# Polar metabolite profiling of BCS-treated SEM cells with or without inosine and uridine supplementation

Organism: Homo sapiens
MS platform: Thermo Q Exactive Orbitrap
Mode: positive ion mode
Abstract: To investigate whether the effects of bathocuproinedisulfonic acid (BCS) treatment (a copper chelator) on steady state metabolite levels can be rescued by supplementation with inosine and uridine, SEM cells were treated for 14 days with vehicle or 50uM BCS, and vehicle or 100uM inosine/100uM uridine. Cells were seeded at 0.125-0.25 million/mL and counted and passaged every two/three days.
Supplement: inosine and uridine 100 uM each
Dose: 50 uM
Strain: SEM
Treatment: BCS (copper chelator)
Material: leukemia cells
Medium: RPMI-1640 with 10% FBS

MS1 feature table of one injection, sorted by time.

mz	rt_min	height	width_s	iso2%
298.113	7.71	2.8e5	16	-
127.039	7.71	2.6e5	14	-
603.065	7.71	2.6e5	9	-
347.096	7.71	2.5e5	18	-
118.050	7.71	2.5e5	18	-
172.024	7.71	2.4e5	21	-
143.045	7.71	2.1e5	16	-
397.044	7.71	2.0e5	8	-
287.058	7.71	2.0e5	8	-
403.084	7.71	1.9e5	47	-
235.081	7.71	1.7e5	14	-
334.072	7.71	1.4e5	9	-
323.094	7.73	8.8e5	17	-
199.060	7.73	8.8e5	11	-
280.102	7.73	8.6e5	23	-
167.045	7.73	8.0e5	14	-
288.055	7.73	7.6e5	10	-
721.053	7.73	7.3e5	13	-
415.084	7.73	6.5e5	15	-
128.034	7.73	6.1e5	20	-
197.044	7.73	5.7e5	16	-
181.037	7.73	4.9e5	15	-
229.199	7.73	3.7e5	107	-
605.062	7.73	3.6e5	17	-
178.123	7.73	3.6e5	16	-
212.164	7.73	3.5e5	22	-
289.041	7.73	3.2e5	18	-
196.064	7.73	3.2e5	14	-
338.086	7.73	3.1e5	23	-
183.029	7.73	3.0e5	15	-
167.034	7.73	2.7e5	22	-
656.068	7.73	2.6e5	16	-
198.185	7.73	2.1e5	118	-
131.034	7.73	2.1e5	7	-
103.039	7.73	2.1e5	6	-
664.057	7.73	2.0e5	16	-
219.995	7.73	2.0e5	10	-
341.044	7.73	1.7e5	6	-
188.055	7.73	1.7e5	10	-
301.052	7.75	5.9e5	17	-
132.072	7.75	5.0e5	18	-
335.037	7.75	4.4e5	14	-
345.056	7.75	4.3e5	15	-
358.071	7.75	3.9e5	20	-
284.097	7.75	3.1e5	13	-
294.100	7.75	2.7e5	22	-
380.118	7.75	2.2e5	20	-
400.144	7.75	2.0e5	16	-
138.076	7.75	1.9e5	9	-
363.070	7.75	1.8e5	6	-
251.123	7.77	8.1e5	20	-
225.048	7.77	6.5e5	13	-
158.154	7.77	4.7e5	25	-
368.099	7.77	3.9e5	13	-
270.148	7.77	3.4e5	25	-
264.071	7.77	3.0e5	16	-
194.085	7.77	2.8e5	35	-
380.167	7.77	2.7e5	32	-
297.092	7.77	2.7e5	20	-
245.194	7.77	2.6e5	36	-
405.100	7.77	2.5e5	46	-
233.046	7.77	2.4e5	25	-
746.567	7.77	2.0e5	8	-
213.087	7.77	1.8e5	17	-
95.060	7.77	1.5e5	20	-
437.010	7.77	1.5e5	15	-
72.081	7.79	6.6e5	16	-
386.128	7.79	5.5e5	10	-
409.077	7.79	5.2e5	18	-
102.128	7.79	4.0e5	18	-
320.066	7.79	3.0e5	16	-
282.081	7.79	2.3e5	14	-
367.038	7.79	2.2e5	9	-
356.071	7.79	2.1e5	24	-
561.095	7.79	2.0e5	10	-
306.263	7.79	2.0e5	46	-
444.331	7.79	1.9e5	18	-
303.068	7.79	1.7e5	13	-
221.003	7.79	1.7e5	21	-
311.108	7.79	1.7e5	9	-
814.629	7.79	1.7e5	17	-
373.054	7.81	4.1e5	12	-
234.060	7.81	3.2e5	28	-
321.079	7.81	3.1e5	12	-
234.076	7.81	2.4e5	13	-
426.047	7.81	2.0e5	12	-
352.123	7.81	2.0e5	12	-
315.079	7.81	2.0e5	43	-
517.120	7.81	1.7e5	8	-
796.619	7.81	1.5e5	13	-
129.139	7.81	1.4e5	10	-
281.097	7.83	7.3e5	13	-
285.104	7.83	2.7e5	10	-
431.079	7.83	2.1e5	13	-
114.091	7.83	2.0e5	26	-
370.051	7.83	1.9e5	8	-
812.612	7.85	1.8e5	12	-
401.069	7.85	1.2e5	7	-
174.128	7.85	1.1e5	10	-
138.055	7.85	1.1e5	16	-
248.035	7.88	6.2e5	13	-
459.074	7.88	4.6e5	12	-
228.111	7.88	3.9e5	9	-
131.085	7.88	2.4e5	36	-
164.143	7.88	1.4e5	20	-
297.134	7.88	1.3e5	18	-
83.085	7.88	1.1e5	6	-
444.379	7.90	4.9e5	16	-
250.111	7.90	3.3e5	21	-
339.107	7.90	3.0e5	7	-
288.069	7.90	2.3e5	12	-
488.358	7.90	1.7e5	23	-
141.999	7.90	1.2e5	7	-
149.060	7.90	1.0e5	9	-
146.092	7.92	6.8e5	15	-
461.358	7.92	6.2e5	15	-
73.790	7.92	2.3e5	8	-
462.092	7.92	1.9e5	14	-
329.004	7.92	1.7e5	39	-
722.507	7.92	1.5e5	14	-
290.268	7.92	1.3e5	7	-
229.118	7.92	1.2e5	9	-
202.180	7.92	1.1e5	9	-
154.100	7.94	4.1e5	22	-
542.069	7.94	2.6e5	9	-
548.504	7.94	1.3e5	13	-
230.175	7.94	1.1e5	8	-
514.121	7.94	1.1e5	5	-
506.256	7.94	1.0e5	12	-
152.070	7.94	9.1e4	6	-
419.081	7.96	6.1e5	43	-
463.088	7.96	4.7e5	14	-
686.096	7.96	3.4e5	12	-
119.085	7.96	2.3e5	74	-
316.126	7.96	1.7e5	5	-
410.373	7.96	1.5e5	12	-
155.107	7.96	1.3e5	9	-
123.080	7.96	1.1e5	8	-
156.102	7.96	1.0e5	12	-
462.361	7.98	1.9e5	14	-
151.097	7.98	1.8e5	33	-
225.039	7.98	1.6e5	13	-
152.047	7.98	1.6e5	10	-
428.036	7.98	1.4e5	6	-
445.382	7.98	1.4e5	12	-
71.939	7.98	1.0e5	14	-
188.176	8.00	3.0e5	46	-
457.303	8.00	3.0e5	18	-
73.790	8.00	2.5e5	10	-
141.066	8.00	1.2e5	8	-
88.021	8.00	8.3e4	7	-
123.055	8.02	8.1e5	17	-
106.086	8.02	3.1e5	30	-
298.039	8.02	3.0e5	14	-
532.384	8.02	2.3e5	34	-
427.099	8.02	1.9e5	22	-
123.040	8.02	1.7e5	12	-
422.337	8.02	1.6e5	13	-
283.078	8.02	1.4e5	15	-
183.029	8.02	1.3e5	10	-
300.201	8.02	1.2e5	14	-
416.001	8.02	1.2e5	13	-
708.487	8.02	1.2e5	14	-
626.978	8.02	1.2e5	10	-
614.481	8.02	1.2e5	7	-
350.326	8.02	1.1e5	6	-
101.107	8.02	8.9e4	9	-
147.068	8.04	6.0e5	21	-
112.039	8.04	4.0e5	9	-
85.052	8.04	2.8e5	9	-
281.061	8.04	2.7e5	10	-
147.063	8.04	2.5e5	21	-
147.095	8.04	2.2e5	24	-
263.002	8.04	2.0e5	14	-
190.118	8.04	2.0e5	10	-
102.091	8.04	2.0e5	25	-
130.064	8.04	1.9e5	6	-
344.227	8.04	1.6e5	9	-
482.405	8.04	1.5e5	25	-
169.986	8.04	1.2e5	6	-
71.939	8.04	1.1e5	13	-
400.305	8.04	1.1e5	13	-
130.060	8.06	4.5e5	8	-
130.039	8.06	4.2e5	11	-
147.088	8.06	3.1e5	22	-
251.185	8.06	1.6e5	29	-
521.994	8.06	9.1e4	10	-
507.126	8.08	4.4e5	9	-
470.076	8.08	2.6e5	11	-
508.054	8.08	2.2e5	26	-
227.102	8.08	1.6e5	14	-
394.352	8.08	1.5e5	16	-
281.139	8.08	1.3e5	20	-
273.018	8.09	3.0e5	13	-
449.050	8.09	2.1e5	10	-
392.062	8.09	1.7e5	16	-
108.011	8.11	4.9e5	6	-
626.078	8.11	3.2e5	9	-
376.051	8.11	2.9e5	10	-
112.023	8.11	2.7e5	8	-
